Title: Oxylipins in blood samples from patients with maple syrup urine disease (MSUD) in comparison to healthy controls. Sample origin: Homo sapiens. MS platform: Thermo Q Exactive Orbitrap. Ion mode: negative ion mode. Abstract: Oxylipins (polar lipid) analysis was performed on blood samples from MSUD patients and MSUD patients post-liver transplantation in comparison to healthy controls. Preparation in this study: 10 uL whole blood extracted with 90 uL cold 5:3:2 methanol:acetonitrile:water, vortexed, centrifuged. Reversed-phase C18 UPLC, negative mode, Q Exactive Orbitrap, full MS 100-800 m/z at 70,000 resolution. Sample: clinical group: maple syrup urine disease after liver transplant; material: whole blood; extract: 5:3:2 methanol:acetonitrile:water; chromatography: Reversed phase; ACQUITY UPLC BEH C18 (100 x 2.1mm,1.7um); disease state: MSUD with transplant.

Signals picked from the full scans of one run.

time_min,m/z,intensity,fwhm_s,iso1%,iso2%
0.17,114.055,6.0e4,6,-,-
0.17,117.029,5.3e4,8,-,-
0.17,328.904,5.0e4,8,-,-
0.17,559.904,4.3e4,4,-,-
0.17,131.045,4.2e4,2,-,-
0.18,152.917,5.5e4,5,-,-
0.18,317.863,5.2e4,6,-,-
0.18,191.019,4.9e4,5,-,-
0.20,147.030,4.9e4,3,-,-
0.21,199.804,5.5e4,9,-,-
0.21,195.096,5.2e4,2,-,-
0.21,133.059,5.2e4,7,-,-
0.21,199.097,4.8e4,2,-,-
0.21,155.943,4.7e4,3,-,-
0.22,248.960,5.5e4,2,-,-
0.22,213.149,4.8e4,5,-,-
0.24,150.074,5.6e4,2,-,-
0.24,257.115,5.2e4,4,-,-
0.25,202.083,7.0e4,12,-,-
0.25,268.130,5.9e4,9,-,-
0.25,126.074,5.6e4,5,-,-
0.25,214.108,5.6e4,6,-,-
0.25,264.966,5.6e4,4,-,-
0.25,239.140,5.5e4,12,-,-
0.25,123.038,5.0e4,2,-,-
0.25,132.019,5.0e4,4,-,-
0.25,275.152,5.5e4,4,-,-
0.25,154.897,5.3e4,11,-,-
0.25,246.886,5.0e4,5,-,-
0.25,237.135,4.8e4,6,-,-
0.26,265.131,6.5e4,21,-,-
0.26,179.935,5.8e4,13,-,-
0.26,104.024,5.7e4,3,-,-
0.26,255.233,5.5e4,4,-,-
0.26,177.102,5.0e4,4,-,-
0.26,227.140,5.4e4,15,-,-
0.26,116.933,4.7e4,5,-,-
0.28,142.995,5.1e4,5,-,-
0.29,114.055,4.7e4,4,-,-
0.29,191.019,5.1e4,3,-,-
0.31,141.055,5.4e4,2,-,-
0.31,187.133,4.5e4,2,-,-
0.32,154.990,5.8e4,6,-,-
0.32,118.931,6.6e4,16,-,-
0.32,329.902,5.2e4,2,-,-
0.32,125.054,5.0e4,2,-,-
0.33,207.088,2.1e5,21,-,-
0.33,237.099,2.0e5,29,-,-
0.33,251.115,1.4e5,32,-,-
0.33,267.110,7.2e4,2,-,-
0.33,234.088,6.4e4,6,-,-
0.33,275.115,6.4e4,10,-,-
0.33,239.115,6.0e4,17,-,-
0.33,281.126,5.7e4,5,-,-
0.33,196.072,1.9e5,18,-,-
0.33,153.030,1.6e5,16,-,-
0.33,187.072,1.5e5,34,-,-
0.33,107.037,1.4e5,18,-,-
0.33,228.089,1.4e5,17,-,-
0.33,230.104,1.3e5,21,-,-
0.33,223.083,1.2e5,14,-,-
0.33,249.099,1.1e5,18,-,-
0.33,112.003,9.4e4,13,-,-
0.33,126.066,8.8e4,27,-,-
0.33,197.067,7.7e4,11,-,-
0.33,126.038,7.7e4,13,-,-
0.33,211.083,7.1e4,11,-,-
0.33,144.029,6.5e4,11,-,-
0.33,225.099,6.5e4,16,-,-
0.33,264.967,5.7e4,14,-,-
0.33,293.126,5.5e4,2,-,-
0.34,126.030,4.0e5,18,-,-
0.34,150.030,4.0e5,14,-,-
0.34,144.056,3.2e5,19,-,-
0.34,120.019,2.3e5,19,-,-
0.34,217.073,1.4e5,17,-,-
0.34,162.030,1.3e5,16,-,-
0.34,274.131,8.9e4,18,-,-
0.34,226.083,8.7e4,23,-,-
0.34,135.038,8.5e4,11,-,-
0.34,183.067,8.5e4,13,-,-
0.34,189.041,8.4e4,10,-,-
0.34,229.083,8.3e4,14,-,-
0.34,258.100,7.7e4,10,-,-
0.34,146.054,7.2e4,13,-,-
0.34,277.131,7.1e4,4,-,-
0.34,276.110,6.2e4,9,-,-
0.34,198.051,5.8e4,6,-,-
0.35,190.061,1.7e5,14,-,-
0.35,172.051,1.2e5,13,-,-
0.35,158.035,1.1e5,17,-,-
0.35,143.035,7.3e4,13,-,-
0.35,186.067,6.7e4,13,-,-
0.35,238.083,6.3e4,9,-,-
0.35,177.041,1.1e5,14,-,-
0.35,244.084,8.7e4,13,-,-
0.35,257.115,6.8e4,11,-,-
0.35,145.040,6.0e4,5,-,-
0.36,212.067,6.4e4,11,-,-
0.36,117.029,5.9e4,4,-,-
0.36,163.069,5.6e4,9,-,-
0.36,108.027,5.8e4,7,-,-
0.37,168.041,2.1e5,14,-,-
0.37,156.040,1.4e5,16,-,-
0.37,128.045,7.3e4,10,-,-
0.37,236.079,6.7e4,6,-,-
0.37,250.095,6.1e4,7,-,-
0.37,190.081,5.5e4,2,-,-
0.37,183.052,5.0e4,3,-,-
0.38,178.061,4.1e5,18,-,-
0.38,171.067,4.1e5,23,-,-
0.38,155.045,4.0e5,17,-,-
0.38,187.062,3.6e5,14,-,-
0.38,129.029,2.8e5,32,-,-
0.38,151.061,2.3e5,24,-,-
0.38,201.078,2.2e5,18,-,-
0.38,180.041,1.4e5,13,-,-
0.38,198.078,1.3e5,17,-,-
0.38,221.068,1.1e5,13,-,-
0.38,147.030,1.1e5,13,-,-
0.38,164.065,1.1e5,14,-,-
0.38,139.061,1.1e5,20,-,-
0.38,200.057,8.7e4,11,-,-
0.38,212.094,8.1e4,14,-,-
0.38,122.043,7.2e4,11,-,-
0.38,155.990,6.9e4,11,-,-
0.38,241.084,6.6e4,12,-,-
0.38,222.933,5.6e4,4,-,-
0.38,116.938,5.1e4,3,-,-
0.38,205.073,2.9e5,17,-,-
0.38,173.046,2.5e5,14,-,-
0.38,216.089,2.3e5,14,-,-
0.38,149.035,2.2e5,17,-,-
0.38,214.073,1.9e5,14,-,-
0.38,135.019,1.9e5,13,-,-
0.38,184.072,1.7e5,21,-,-
0.38,163.050,1.5e5,18,-,-
0.38,203.057,1.4e5,17,-,-
0.38,142.040,1.4e5,18,-,-
0.38,218.068,1.2e5,12,-,-
0.38,199.062,1.2e5,15,-,-
0.38,235.083,1.1e5,14,-,-
0.38,246.100,1.1e5,13,-,-
0.38,234.099,1.1e5,14,-,-
0.38,159.040,1.1e5,14,-,-
0.38,115.029,9.9e4,17,-,-
0.38,195.052,9.6e4,7,-,-
0.38,255.100,8.7e4,8,-,-
0.38,252.099,8.4e4,12,-,-
0.38,184.062,8.1e4,14,-,-
0.38,139.014,7.9e4,9,-,-
0.38,169.051,7.4e4,12,-,-
0.38,226.073,6.8e4,8,-,-
0.38,247.084,6.7e4,6,-,-
0.38,176.065,6.6e4,8,-,-
0.38,188.093,6.3e4,14,-,-
0.38,332.927,6.1e4,8,-,-
0.38,149.082,6.0e4,13,-,-
0.38,125.054,6.0e4,8,-,-
0.38,206.057,5.7e4,7,-,-
0.39,132.019,9.2e4,14,-,-
0.40,138.030,3.7e5,16,-,-
0.40,124.014,8.1e4,11,-,-
0.40,217.083,7.7e4,16,-,-
0.40,279.110,5.7e4,8,-,-
0.40,141.029,3.8e5,14,-,-
0.40,109.003,1.0e5,17,-,-
0.40,104.024,9.6e4,15,-,-
0.40,133.059,9.5e4,16,-,-
0.40,261.100,7.3e4,10,-,-
0.40,231.099,7.1e4,13,-,-
0.40,123.030,7.0e4,8,-,-
0.40,200.880,6.0e4,3,-,-
0.41,176.046,2.1e5,16,-,-
0.41,154.989,5.5e4,4,-,-
0.42,137.046,2.4e5,18,-,-
0.42,182.056,2.3e5,14,-,-
0.42,219.088,2.1e5,19,-,-
0.42,194.056,1.9e5,14,-,-
0.42,190.073,1.8e5,17,-,-
0.42,172.062,1.7e5,20,-,-
0.42,167.056,1.6e5,17,-,-
0.42,167.045,1.6e5,13,-,-
0.42,170.056,1.6e5,16,-,-
0.42,149.054,1.3e5,18,-,-
0.42,260.115,1.1e5,17,-,-
0.42,206.068,9.8e4,12,-,-
0.42,178.073,9.4e4,12,-,-
0.42,176.057,9.2e4,13,-,-
0.42,242.105,9.0e4,20,-,-
0.42,243.100,8.5e4,14,-,-
0.42,200.067,8.0e4,11,-,-
0.42,154.025,7.4e4,7,-,-
0.42,131.043,7.3e4,13,-,-
0.42,225.089,7.2e4,14,-,-
0.42,171.040,7.0e4,7,-,-
0.42,215.067,6.7e4,6,-,-
0.42,210.078,6.7e4,11,-,-
0.42,188.046,6.4e4,4,-,-
0.42,253.094,6.3e4,6,-,-
